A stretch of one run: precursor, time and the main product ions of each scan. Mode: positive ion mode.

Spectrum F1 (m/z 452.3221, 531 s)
198.1258 = 597; 232.1310 = 739; 255.2060 = 649; 255.9918 = 597; 297.2648 = 791; 300.6887 = 701; 312.6734 = 713; 319.3562 = 597; 329.1859 = 791; 347.0866 = 597; 383.3128 = 843; 395.3310 = 688; 395.7466 = 610; 397.2643 = 610; 410.7683 = 701; 414.7873 = 597; 437.3498 = 908; 441.3043 = 999; 442.3136 = 778; 449.2924 = 661; 449.3778 = 753; 449.8256 = 610.

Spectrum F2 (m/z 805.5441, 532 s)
243.0817 = 61; 313.2684 = 73; 371.1650 = 60; 387.1301 = 65; 493.2718 = 203; 498.2407 = 65; 509.2687 = 58; 521.3081 = 238; 522.3037 = 88; 523.3220 = 235; 524.3280 = 63; 525.2739 = 63; 565.2969 = 139; 607.3398 = 80; 621.3882 = 79; 675.3999 = 62; 676.4075 = 84; 705.4139 = 61; 785.4776 = 77; 802.9850 = 77; 803.4885 = 633; 803.5658 = 999.

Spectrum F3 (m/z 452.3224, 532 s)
155.0943 = 616; 251.1213 = 604; 288.1414 = 767; 296.1908 = 569; 309.1888 = 604; 325.2800 = 627; 329.1896 = 616; 366.2149 = 616; 366.3521 = 604; 368.8283 = 616; 370.0677 = 639; 372.2326 = 999; 392.2900 = 569; 394.7456 = 616; 401.2249 = 604; 410.2788 = 569; 412.2620 = 569; 418.7974 = 581; 435.2962 = 569; 449.3305 = 860; 450.2986 = 906; 450.7819 = 604.

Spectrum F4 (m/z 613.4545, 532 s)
159.0098 = 512; 187.1447 = 609; 191.1516 = 561; 213.1283 = 548; 226.1872 = 512; 307.1939 = 561; 308.1155 = 561; 316.1564 = 548; 331.1568 = 536; 400.2607 = 609; 410.2280 = 524; 410.2845 = 633; 410.7119 = 658; 474.3076 = 658; 485.2663 = 695; 542.3309 = 597; 545.3986 = 682; 574.5278 = 548; 592.3662 = 561; 610.4030 = 536; 611.4263 = 999; 611.9484 = 548.

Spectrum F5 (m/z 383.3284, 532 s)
71.0753 = 416; 82.9528 = 379; 121.0968 = 453; 126.1146 = 379; 181.1158 = 472; 186.1225 = 425; 225.1170 = 370; 237.1486 = 379; 282.2756 = 407; 295.1911 = 453; 301.2052 = 379; 307.2846 = 388; 330.7911 = 370; 331.2073 = 388; 350.2453 = 407; 363.3566 = 370; 367.3011 = 370; 380.3312 = 444; 380.7794 = 370; 381.2545 = 999; 381.2867 = 388; 381.7081 = 555.

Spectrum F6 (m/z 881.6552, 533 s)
201.0751 = 248; 251.0172 = 223; 305.1777 = 264; 305.9848 = 238; 306.8940 = 217; 315.2017 = 217; 319.1870 = 217; 325.2010 = 238; 334.1513 = 212; 339.2430 = 274; 399.1109 = 228; 411.9833 = 254; 437.1889 = 233; 499.3074 = 233; 538.2786 = 223; 547.2220 = 238; 553.2861 = 223; 753.4097 = 248; 819.6845 = 264; 877.5724 = 999; 878.6027 = 512; 879.4507 = 223.

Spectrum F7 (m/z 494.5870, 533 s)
139.1470 = 618; 145.1017 = 552; 149.0525 = 552; 185.9705 = 604; 189.1730 = 578; 199.0822 = 723; 229.0726 = 788; 247.0883 = 697; 247.1321 = 552; 288.9148 = 999; 295.1003 = 592; 299.1550 = 578; 312.1177 = 618; 354.6801 = 828; 376.1992 = 618; 413.2769 = 697; 424.8999 = 657; 462.3352 = 565; 478.4036 = 710; 490.4443 = 618; 492.3589 = 828; 492.5491 = 683.

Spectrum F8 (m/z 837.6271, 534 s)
161.1375 = 393; 195.0622 = 393; 250.8755 = 426; 284.1413 = 516; 309.2101 = 377; 332.1972 = 459; 339.0844 = 418; 340.1516 = 369; 362.3069 = 369; 486.1483 = 508; 496.1289 = 614; 499.1566 = 401; 511.1752 = 369; 529.1804 = 459; 539.6282 = 401; 617.4992 = 508; 623.1305 = 442; 833.5440 = 999; 834.5558 = 434; 834.6927 = 418; 835.4058 = 385; 835.5480 = 933.

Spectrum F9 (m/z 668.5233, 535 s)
121.1034 = 38; 127.0348 = 45; 171.1143 = 36; 185.1523 = 999; 186.1535 = 150; 191.1076 = 47; 196.0834 = 37; 221.1336 = 63; 231.0589 = 41; 265.0724 = 42; 301.2100 = 41; 313.0536 = 36; 321.1405 = 40; 353.0741 = 43; 353.1863 = 45; 369.1877 = 38; 371.3360 = 37; 488.7842 = 39; 515.3182 = 67; 583.8240 = 40; 611.3873 = 45; 647.4183 = 42.

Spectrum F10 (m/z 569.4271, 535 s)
123.1178 = 761; 125.0174 = 792; 131.0907 = 745; 139.1071 = 777; 146.0646 = 697; 212.0315 = 951; 226.9511 = 792; 262.0677 = 697; 276.1635 = 808; 302.1190 = 808; 313.2709 = 999; 319.2246 = 792; 362.9432 = 714; 380.2010 = 714; 392.7711 = 840; 410.2603 = 824; 419.1762 = 824; 430.1010 = 824; 484.2673 = 745; 516.2853 = 730; 540.3630 = 808; 567.4047 = 904.

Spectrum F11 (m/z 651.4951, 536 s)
68.0841 = 51; 85.0540 = 51; 130.1037 = 58; 141.1312 = 72; 171.0258 = 60; 185.1525 = 999; 186.1531 = 175; 192.1434 = 54; 229.1788 = 57; 283.1021 = 61; 285.3097 = 57; 309.2776 = 88; 319.2495 = 55; 375.1153 = 56; 395.3033 = 57; 415.1522 = 51; 430.1216 = 55; 455.1996 = 58; 482.1849 = 68; 561.2114 = 53; 574.4372 = 53; 649.4569 = 79.

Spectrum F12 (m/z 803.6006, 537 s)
203.0495 = 168; 289.1830 = 211; 335.2540 = 227; 337.2574 = 166; 351.2474 = 184; 437.1787 = 176; 493.2743 = 489; 495.2911 = 305; 519.2931 = 174; 521.3131 = 505; 523.3235 = 865; 524.3276 = 435; 587.4734 = 184; 677.3763 = 486; 678.3877 = 184; 715.4000 = 999; 716.4070 = 396; 717.4111 = 259; 718.4263 = 216; 785.4721 = 345; 786.4812 = 318; 801.4785 = 575.

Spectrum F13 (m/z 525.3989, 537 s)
138.0527 = 242; 151.0635 = 267; 198.0723 = 285; 204.0375 = 248; 220.1371 = 304; 223.0998 = 254; 234.1270 = 323; 241.1986 = 292; 249.1223 = 323; 271.3174 = 267; 303.1954 = 298; 321.2292 = 242; 382.2404 = 317; 408.7012 = 261; 460.3469 = 273; 477.2327 = 261; 485.3329 = 248; 487.2883 = 279; 507.7647 = 248; 518.3080 = 248; 522.5966 = 999; 523.5992 = 813.

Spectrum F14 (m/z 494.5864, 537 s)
156.1368 = 607; 173.0982 = 999; 175.1176 = 519; 201.0749 = 519; 214.1257 = 822; 242.2846 = 506; 248.0336 = 531; 270.3209 = 519; 293.0522 = 519; 313.2681 = 519; 357.1438 = 620; 395.2592 = 582; 401.7387 = 759; 405.2045 = 595; 419.2572 = 506; 423.2765 = 519; 445.3009 = 595; 491.3027 = 999; 491.3181 = 860; 492.3185 = 734; 492.4687 = 607; 492.6675 = 683.

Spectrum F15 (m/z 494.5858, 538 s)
116.0692 = 461; 149.9624 = 480; 159.1176 = 423; 170.9969 = 471; 194.0569 = 404; 199.1156 = 404; 210.1086 = 404; 226.9661 = 432; 227.1367 = 423; 282.1888 = 423; 301.0508 = 432; 319.1958 = 423; 333.0350 = 413; 351.0648 = 452; 360.2371 = 538; 367.1558 = 461; 401.2523 = 413; 443.7360 = 423; 446.3137 = 404; 477.1850 = 432; 491.3135 = 894; 492.3124 = 999.

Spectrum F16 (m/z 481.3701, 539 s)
113.0827 = 568; 147.0763 = 629; 156.0697 = 703; 167.1414 = 604; 173.0852 = 629; 175.1492 = 592; 195.1007 = 555; 210.0682 = 752; 271.0835 = 555; 279.2043 = 568; 282.1315 = 728; 311.0705 = 543; 313.2762 = 691; 334.7259 = 580; 342.1800 = 999; 352.1805 = 543; 421.7997 = 703; 439.3289 = 543; 441.2117 = 580; 459.2631 = 629; 476.7654 = 802; 479.3106 = 876.

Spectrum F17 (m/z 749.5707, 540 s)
151.1199 = 145; 183.0940 = 148; 187.1501 = 159; 189.0963 = 159; 208.1115 = 148; 312.3145 = 145; 323.2586 = 148; 341.2606 = 151; 351.1806 = 145; 357.2482 = 151; 367.2667 = 159; 536.3132 = 217; 575.5041 = 999; 576.4991 = 469; 585.4475 = 388; 713.3962 = 162; 733.5278 = 174; 745.5052 = 240; 746.5010 = 203; 746.8246 = 200; 747.5273 = 174; 747.6085 = 203.

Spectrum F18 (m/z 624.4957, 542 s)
159.0800 = 174; 173.1298 = 105; 175.0808 = 124; 177.1090 = 234; 185.1518 = 999; 186.1563 = 362; 207.1308 = 119; 218.1429 = 115; 227.1219 = 117; 283.2258 = 108; 323.2443 = 119; 332.2476 = 147; 355.1036 = 108; 428.0807 = 121; 471.2860 = 176; 481.3241 = 131; 550.8730 = 121; 580.3475 = 110; 605.3569 = 170; 607.3958 = 160; 621.3822 = 124; 621.4566 = 149.

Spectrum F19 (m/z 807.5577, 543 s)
187.1145 = 133; 272.7542 = 151; 273.2079 = 149; 335.2212 = 149; 357.1508 = 174; 495.2937 = 584; 497.3173 = 153; 498.3063 = 147; 519.2885 = 165; 521.3047 = 142; 522.3066 = 266; 523.2527 = 147; 523.3157 = 216; 553.2937 = 386; 591.3264 = 190; 759.3911 = 140; 803.4950 = 284; 803.5634 = 801; 804.5028 = 481; 804.5599 = 999; 805.5031 = 584; 805.5600 = 551.

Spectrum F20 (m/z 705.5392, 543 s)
135.1129 = 904; 216.9832 = 631; 219.1078 = 571; 292.2658 = 702; 337.2758 = 606; 360.1653 = 654; 377.0638 = 583; 379.0644 = 571; 399.3848 = 999; 409.0916 = 631; 411.1995 = 619; 430.9015 = 773; 505.2342 = 606; 566.6881 = 737; 568.3996 = 571; 632.6238 = 690; 636.4889 = 583; 670.4334 = 642; 701.4655 = 714; 702.4881 = 749; 703.3546 = 773; 703.5484 = 619.

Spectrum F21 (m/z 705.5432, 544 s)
123.1220 = 327; 131.0814 = 352; 147.0884 = 346; 164.1192 = 390; 185.0081 = 308; 261.1404 = 333; 265.9672 = 352; 271.1430 = 339; 279.0879 = 321; 293.1205 = 314; 333.0931 = 459; 341.3008 = 440; 430.9094 = 591; 475.8557 = 358; 539.2111 = 321; 547.3472 = 302; 548.4139 = 352; 582.3865 = 333; 669.3607 = 478; 701.4939 = 434; 702.4796 = 742; 703.4927 = 999.

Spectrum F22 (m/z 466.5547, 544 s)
119.0838 = 810; 128.9595 = 829; 133.0666 = 980; 159.1176 = 924; 163.1569 = 980; 169.0663 = 886; 169.0999 = 886; 239.0338 = 980; 242.3033 = 999; 262.9155 = 829; 288.1332 = 867; 295.1923 = 773; 333.1440 = 810; 336.3263 = 905; 341.1685 = 810; 350.8075 = 943; 354.0841 = 773; 401.2962 = 773; 419.3388 = 810; 447.3738 = 848; 463.2680 = 848; 464.7684 = 829.

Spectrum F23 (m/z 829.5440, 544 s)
204.1484 = 354; 289.1374 = 368; 315.1095 = 383; 321.1544 = 390; 371.1622 = 475; 470.2116 = 397; 497.3122 = 439; 513.2686 = 354; 519.2871 = 411; 552.2841 = 560; 585.5028 = 361; 633.3627 = 361; 662.4345 = 383; 737.4491 = 461; 738.4373 = 461; 743.4585 = 368; 753.5652 = 361; 811.5091 = 687; 812.5146 = 411; 825.5226 = 999; 826.5251 = 482; 827.4219 = 347.

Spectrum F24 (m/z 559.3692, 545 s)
131.0724 = 251; 173.1324 = 292; 185.1532 = 999; 185.1814 = 316; 217.1270 = 240; 220.9264 = 245; 229.0815 = 245; 259.7339 = 240; 288.1334 = 316; 301.2340 = 275; 311.2915 = 240; 335.1631 = 263; 347.2487 = 321; 395.2084 = 438; 418.7890 = 286; 424.8955 = 485; 481.3011 = 403; 497.2946 = 374; 536.1795 = 310; 557.1497 = 263; 557.2953 = 386; 557.3871 = 456.

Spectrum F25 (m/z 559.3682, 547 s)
162.0632 = 254; 165.0716 = 259; 185.1542 = 999; 221.1186 = 238; 223.1444 = 228; 235.1697 = 233; 237.2226 = 321; 311.2892 = 378; 330.8487 = 280; 347.2440 = 430; 378.8165 = 285; 410.1712 = 269; 413.7216 = 248; 420.8888 = 248; 423.3405 = 414; 424.9036 = 269; 491.3433 = 233; 540.3393 = 259; 548.3766 = 269; 554.4752 = 248; 555.8422 = 285; 557.3894 = 372.

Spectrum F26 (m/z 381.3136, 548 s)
97.0253 = 290; 107.9613 = 283; 109.1007 = 999; 119.0838 = 312; 121.1011 = 269; 174.1420 = 418; 214.2569 = 255; 248.0933 = 312; 260.1156 = 276; 292.1639 = 290; 297.1377 = 397; 304.1423 = 368; 313.2054 = 255; 319.2244 = 326; 337.7256 = 290; 341.3009 = 340; 341.8526 = 304; 346.1897 = 361; 349.2588 = 319; 356.1206 = 283; 366.3361 = 340; 379.3011 = 376.

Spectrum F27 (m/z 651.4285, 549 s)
125.1286 = 87; 165.1355 = 92; 170.9658 = 92; 223.1534 = 83; 226.9479 = 78; 227.1458 = 85; 249.1602 = 90; 289.1375 = 75; 319.2186 = 96; 353.2105 = 95; 369.1683 = 74; 377.1838 = 85; 385.2776 = 80; 433.3470 = 82; 437.2246 = 74; 512.3089 = 77; 565.2427 = 134; 581.2922 = 83; 615.4197 = 999; 616.4256 = 466; 617.4217 = 257; 649.4191 = 90.

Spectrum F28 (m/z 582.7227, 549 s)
173.0748 = 578; 183.1101 = 795; 185.1516 = 999; 198.9922 = 686; 222.1586 = 602; 227.1068 = 578; 232.1247 = 614; 233.1629 = 686; 267.1337 = 650; 288.1367 = 602; 301.2098 = 638; 309.2131 = 578; 325.1936 = 626; 391.2577 = 578; 397.3672 = 578; 462.0995 = 614; 495.4723 = 578; 549.8784 = 638; 562.9095 = 578; 563.3203 = 638; 580.4673 = 578; 580.7166 = 590.

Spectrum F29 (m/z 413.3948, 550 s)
46.0703 = 308; 104.0603 = 355; 119.0849 = 315; 131.0887 = 355; 135.1132 = 342; 144.0975 = 396; 147.1158 = 584; 151.1135 = 362; 156.0400 = 322; 157.1040 = 349; 163.1570 = 349; 199.0737 = 443; 229.9590 = 396; 255.2078 = 556; 261.2511 = 322; 307.1590 = 362; 345.2352 = 335; 371.1595 = 489; 395.2794 = 355; 395.3654 = 999; 396.3702 = 429; 411.3215 = 342.

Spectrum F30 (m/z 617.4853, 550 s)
135.1154 = 368; 163.1118 = 383; 193.1543 = 353; 220.1019 = 383; 244.0693 = 368; 254.0436 = 353; 263.2255 = 361; 289.2121 = 601; 300.2160 = 421; 311.0216 = 383; 327.2270 = 534; 337.2715 = 571; 339.2856 = 962; 384.2550 = 383; 387.1864 = 406; 546.8030 = 406; 559.2469 = 398; 579.8491 = 391; 581.3356 = 375; 601.5198 = 556; 614.4316 = 751; 615.4130 = 999.

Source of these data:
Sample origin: Cyanobacteria
Instrument: maXis
Preparation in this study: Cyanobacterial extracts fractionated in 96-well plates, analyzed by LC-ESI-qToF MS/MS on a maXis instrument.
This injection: method: LC-ESI-qToF MS/MS, maXis
Title: Cyanobacteria
Repository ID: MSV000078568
